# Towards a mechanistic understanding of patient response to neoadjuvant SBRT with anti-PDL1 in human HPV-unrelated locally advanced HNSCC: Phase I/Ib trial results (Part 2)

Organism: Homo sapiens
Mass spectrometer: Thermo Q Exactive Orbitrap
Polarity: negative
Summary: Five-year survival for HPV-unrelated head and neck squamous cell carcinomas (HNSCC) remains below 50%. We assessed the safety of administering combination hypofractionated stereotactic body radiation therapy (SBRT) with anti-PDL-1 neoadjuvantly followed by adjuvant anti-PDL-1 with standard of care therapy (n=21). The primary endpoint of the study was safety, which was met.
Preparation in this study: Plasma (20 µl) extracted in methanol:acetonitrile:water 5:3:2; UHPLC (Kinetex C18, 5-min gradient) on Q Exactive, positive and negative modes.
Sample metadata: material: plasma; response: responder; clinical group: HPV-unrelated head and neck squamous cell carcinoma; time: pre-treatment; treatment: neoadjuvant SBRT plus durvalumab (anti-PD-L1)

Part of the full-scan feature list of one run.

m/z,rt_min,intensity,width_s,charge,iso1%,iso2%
159.014,0.32,8.3e3,17,-,-,-
323.884,0.32,6.5e3,17,-,-,-
148.014,0.32,5.8e3,9,-,-,-
111.044,0.32,5.5e3,5,-,-,-
91.920,0.32,4.7e3,6,-,-,-
102.987,0.33,1.3e4,20,-,-,-
176.969,0.33,8.0e3,22,-,-,-
187.987,0.33,5.8e3,14,-,-,-
141.066,0.33,5.7e3,5,-,-,-
140.070,0.33,5.1e3,18,-,-,-
257.925,0.33,5.0e3,8,-,-,-
123.007,0.33,4.6e3,5,-,-,-
86.006,0.34,6.1e3,13,-,-,-
130.058,0.34,5.4e3,6,-,-,-
242.943,0.35,3.4e4,29,-,-,-
256.959,0.35,2.1e4,21,-,-,-
99.007,0.35,1.6e4,14,-,-,-
248.924,0.35,8.2e3,17,-,-,-
90.922,0.35,7.4e3,17,-,-,-
130.965,0.35,6.7e3,12,-,-,-
153.913,0.35,5.9e3,17,-,-,-
151.025,0.35,5.5e3,9,-,-,-
167.056,0.35,5.2e3,5,-,-,-
337.900,0.35,5.1e3,10,-,-,-
139.039,0.35,5.0e3,4,-,-,-
158.977,0.36,1.7e5,23,-,-,-
217.002,0.36,1.7e5,28,-,-,-
164.926,0.36,9.6e4,23,-,-,-
130.982,0.36,5.0e4,23,-,-,-
177.967,0.36,4.8e4,22,-,-,-
160.938,0.36,4.6e4,20,-,-,-
163.951,0.36,4.6e4,21,-,-,-
221.957,0.36,3.2e4,25,-,-,-
178.942,0.36,3.0e4,24,-,-,-
220.960,0.36,2.9e4,25,-,-,-
166.923,0.36,2.8e4,27,-,-,-
144.998,0.36,2.8e4,23,-,-,-
178.948,0.36,2.6e4,28,-,-,-
304.914,0.36,2.2e4,18,-,-,-
218.982,0.36,2.0e4,21,-,-,-
162.933,0.36,2.0e4,25,-,-,-
236.971,0.36,1.9e4,19,-,-,-
162.967,0.36,1.7e4,19,-,-,-
318.929,0.36,1.7e4,12,-,-,-
276.919,0.36,1.5e4,18,-,-,-
92.928,0.36,1.3e4,5,-,-,-
102.932,0.36,1.2e4,13,-,-,-
190.975,0.36,1.0e4,21,-,-,-
191.946,0.36,9.3e3,25,-,-,-
295.889,0.36,8.6e3,17,-,-,-
108.923,0.36,8.3e3,18,-,-,-
332.945,0.36,8.1e3,19,-,-,-
154.897,0.36,8.0e3,7,-,-,-
153.867,0.36,7.8e3,12,-,-,-
270.975,0.36,7.5e3,20,-,-,-
232.997,0.36,7.1e3,20,-,-,-
260.941,0.36,6.9e3,18,-,-,-
336.902,0.36,6.7e3,17,-,-,-
115.002,0.36,6.6e3,8,-,-,-
103.919,0.36,6.2e3,8,-,-,-
222.976,0.36,6.2e3,19,-,-,-
151.951,0.36,6.2e3,13,-,-,-
183.102,0.36,6.0e3,11,-,-,-
171.955,0.36,5.9e3,16,-,-,-
249.978,0.36,4.8e3,4,-,-,-
96.976,0.36,4.4e3,3,-,-,-
172.885,0.37,4.9e3,3,-,-,-
161.979,0.37,4.5e3,8,-,-,-
128.009,0.37,5.0e3,4,-,-,-
108.936,0.38,7.5e3,22,-,-,-
83.995,0.38,5.2e3,11,-,-,-
216.966,0.38,5.1e3,4,-,-,-
192.964,0.39,2.0e4,26,-,-,-
207.967,0.39,6.1e3,5,-,-,-
172.141,0.39,5.8e3,5,-,-,-
260.902,0.39,4.3e3,2,-,-,-
92.928,0.40,1.1e4,3,-,-,-
117.020,0.40,5.1e3,4,-,-,-
102.001,0.42,5.6e3,5,-,-,-
234.975,0.43,4.8e4,25,-,-,-
175.951,0.43,6.4e3,17,-,-,-
196.905,0.44,7.7e3,19,-,-,-
101.974,0.44,6.4e3,16,-,-,-
260.916,0.44,5.1e3,4,-,-,-
249.978,0.44,4.5e3,4,-,-,-
266.834,0.47,5.6e3,7,-,-,-
213.149,0.47,4.3e3,4,-,-,-
90.932,0.48,4.8e4,21,-,-,-
91.930,0.48,3.1e4,24,-,-,-
106.927,0.48,2.0e4,15,-,-,-
147.920,0.48,1.2e4,20,-,-,-
121.941,0.48,1.1e4,25,-,-,-
187.061,0.48,7.8e3,7,-,-,-
161.947,0.48,7.4e3,18,-,-,-
112.050,0.48,7.3e3,13,-,-,-
138.889,0.48,7.0e3,10,-,-,-
257.925,0.48,5.9e3,3,-,-,-
202.949,0.48,5.8e3,8,-,-,-
261.914,0.48,5.3e3,12,-,-,-
111.044,0.48,5.2e3,8,-,-,-
161.979,0.48,4.8e3,4,-,-,-
125.059,0.48,4.6e3,6,-,-,-
142.040,0.48,4.5e3,3,-,-,-
144.019,0.48,5.9e3,20,-,-,-
151.025,0.48,5.4e3,5,-,-,-
203.092,0.48,5.1e3,8,-,-,-
116.948,0.49,4.8e3,6,-,-,-
131.035,0.50,1.1e4,4,-,-,-
98.011,0.50,1.0e4,3,-,-,-
235.973,0.51,4.1e4,25,-,-,-
138.928,0.51,1.3e4,29,-,-,-
222.955,0.51,1.1e4,26,-,-,-
206.979,0.51,1.0e4,4,-,-,-
165.931,0.51,8.2e3,19,-,-,-
153.867,0.51,6.5e3,5,-,-,-
129.018,0.51,6.4e3,2,-,-,-
134.071,0.51,5.2e3,8,-,-,-
154.946,0.51,5.1e3,5,-,-,-
144.044,0.51,4.8e3,4,-,-,-
149.936,0.52,6.8e4,20,-,-,-
146.922,0.52,5.1e4,15,-,-,-
193.926,0.52,4.8e4,20,-,-,-
192.928,0.52,3.6e4,15,-,-,-
207.941,0.52,3.4e4,20,-,-,-
148.918,0.52,1.9e4,15,-,-,-
194.923,0.52,1.7e4,14,-,-,-
243.909,0.52,1.6e4,19,-,-,-
208.939,0.52,1.6e4,15,-,-,-
92.928,0.52,1.4e4,7,-,-,-
176.949,0.52,1.2e4,13,-,-,-
118.927,0.52,9.3e3,10,-,-,-
131.045,0.52,9.0e3,7,-,-,-
123.038,0.52,5.6e3,10,-,-,-
280.526,0.53,6.2e4,2,-,-,-
324.997,0.53,3.8e4,2,-,-,-
317.991,0.53,2.9e4,2,-,-,-
347.494,0.53,2.3e4,2,-,-,-
100.932,0.54,4.2e4,3,-,-,-
281.035,0.54,4.0e4,2,-,-,-
345.995,0.55,1.5e5,2,-,-,-
696.012,0.55,8.3e4,1,-,-,-
503.035,0.55,8.0e4,1,-,-,-
661.073,0.55,5.7e4,2,-,-,-
252.067,0.55,1.6e5,3,-,-,-
969.130,0.55,1.6e5,4,-,-,-
931.184,0.55,1.6e5,3,-,-,-
171.498,0.55,1.3e5,5,-,-,-
605.157,0.55,1.3e5,1,-,-,-
268.081,0.55,1.1e5,2,-,-,-
174.497,0.55,1.1e5,3,-,-,-
627.091,0.55,7.6e4,2,-,-,-
354.012,0.55,5.8e4,1,-,-,-
970.130,0.56,1.6e5,3,1,68,-
259.013,0.56,3.8e4,1,-,-,-
87.030,0.56,6.2e4,1,-,-,-
449.152,0.57,1.6e5,3,-,-,-
260.011,0.57,1.6e5,4,-,-,-
305.062,0.57,1.5e5,2,-,-,-
349.088,0.57,8.6e4,2,-,-,-
875.263,0.57,7.6e4,2,-,-,-
87.030,0.58,1.5e5,2,-,-,-
953.159,0.58,1.4e5,3,-,-,-
173.998,0.58,1.3e5,2,-,-,-
152.045,0.58,1.3e5,6,-,-,-
130.050,0.59,1.7e5,3,-,-,-
102.018,0.59,1.2e5,6,-,-,-
129.066,0.59,1.6e5,2,-,-,-
72.896,0.59,1.5e5,3,-,-,-
291.500,0.59,1.3e5,2,-,-,-
116.536,0.60,1.7e5,2,-,-,-
426.022,0.60,1.6e5,2,-,-,-
77.296,0.60,1.6e5,1,-,-,-
174.994,0.60,1.6e5,5,-,-,-
212.065,0.60,1.5e5,2,-,-,-
625.113,0.60,1.5e5,3,-,-,-
197.000,0.60,1.5e5,3,-,-,-
226.975,0.60,1.4e5,2,-,-,-
140.001,0.60,1.3e5,3,-,-,-
224.065,0.60,1.3e5,2,-,-,-
171.000,0.60,1.3e5,3,-,-,-
115.062,0.60,1.3e5,3,-,-,-
174.979,0.60,1.3e5,3,-,-,-
141.066,0.60,1.2e5,3,-,-,-
255.047,0.60,1.2e5,2,-,-,-
88.036,0.60,1.2e5,3,-,-,-
184.999,0.60,1.2e5,2,-,-,-
183.991,0.60,1.1e5,3,-,-,-
97.966,0.60,1.1e5,2,-,-,-
160.976,0.60,1.5e5,2,-,-,-
244.001,0.60,1.4e5,2,-,-,-
299.019,0.61,1.7e5,2,-,-,-
627.113,0.61,1.6e5,2,-,-,-
172.024,0.61,1.3e5,3,-,-,-
563.115,0.61,1.5e5,2,-,-,-
253.809,0.61,1.4e5,1,-,-,-
229.082,0.62,1.5e5,4,-,-,-
193.034,0.62,1.5e5,2,-,-,-
175.071,0.63,1.6e5,2,-,-,-
98.972,0.63,1.6e5,1,-,-,-
84.008,0.64,1.4e5,3,-,-,-
